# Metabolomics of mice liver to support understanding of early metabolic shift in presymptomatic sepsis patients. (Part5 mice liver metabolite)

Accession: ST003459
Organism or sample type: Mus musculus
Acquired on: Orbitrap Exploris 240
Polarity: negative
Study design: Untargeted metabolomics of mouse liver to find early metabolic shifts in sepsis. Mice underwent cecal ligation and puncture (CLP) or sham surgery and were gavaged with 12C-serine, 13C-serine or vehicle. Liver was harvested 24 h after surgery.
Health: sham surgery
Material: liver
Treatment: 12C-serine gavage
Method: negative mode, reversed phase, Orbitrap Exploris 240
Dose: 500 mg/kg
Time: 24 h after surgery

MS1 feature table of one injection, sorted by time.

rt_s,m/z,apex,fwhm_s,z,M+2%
70,161.057,5.3e4,3,-,-
70,249.880,4.8e4,3,-,-
71,225.897,1.6e5,3,-,-
71,135.902,1.4e5,5,-,-
71,177.040,1.1e5,3,-,-
71,141.868,9.3e4,3,-,-
71,391.902,9.0e4,3,-,-
71,137.899,4.4e4,3,-,-
71,197.902,5.9e4,3,-,-
71,576.076,3.7e4,3,-,-
72,74.025,1.3e5,3,-,-
72,258.979,6.4e4,4,-,-
73,173.104,1.7e5,3,-,-
73,147.030,1.5e5,3,-,-
73,75.009,1.3e5,3,-,-
73,219.062,9.4e4,2,-,-
73,343.995,5.8e4,7,-,-
73,347.832,5.2e4,3,-,-
73,202.084,5.0e4,4,-,-
73,286.989,4.7e4,4,-,-
73,379.021,1.8e5,2,-,-
73,85.029,1.8e5,3,-,-
73,152.996,1.7e5,2,-,-
73,205.053,1.7e5,2,-,-
73,102.056,1.5e5,3,-,-
73,424.032,1.4e5,3,-,-
73,277.033,1.3e5,3,-,-
73,300.039,1.2e5,3,-,-
73,219.034,1.2e5,3,-,-
73,129.019,9.4e4,5,-,-
73,362.875,8.9e4,18,-,-
73,102.934,7.8e4,33,-,-
73,95.014,6.8e4,3,-,-
73,91.004,6.3e4,36,-,-
73,125.024,6.2e4,3,-,-
73,211.001,6.1e4,3,-,-
73,282.994,6.0e4,5,-,-
73,261.979,5.8e4,5,-,-
73,158.939,5.5e4,5,-,-
73,314.984,5.4e4,5,-,-
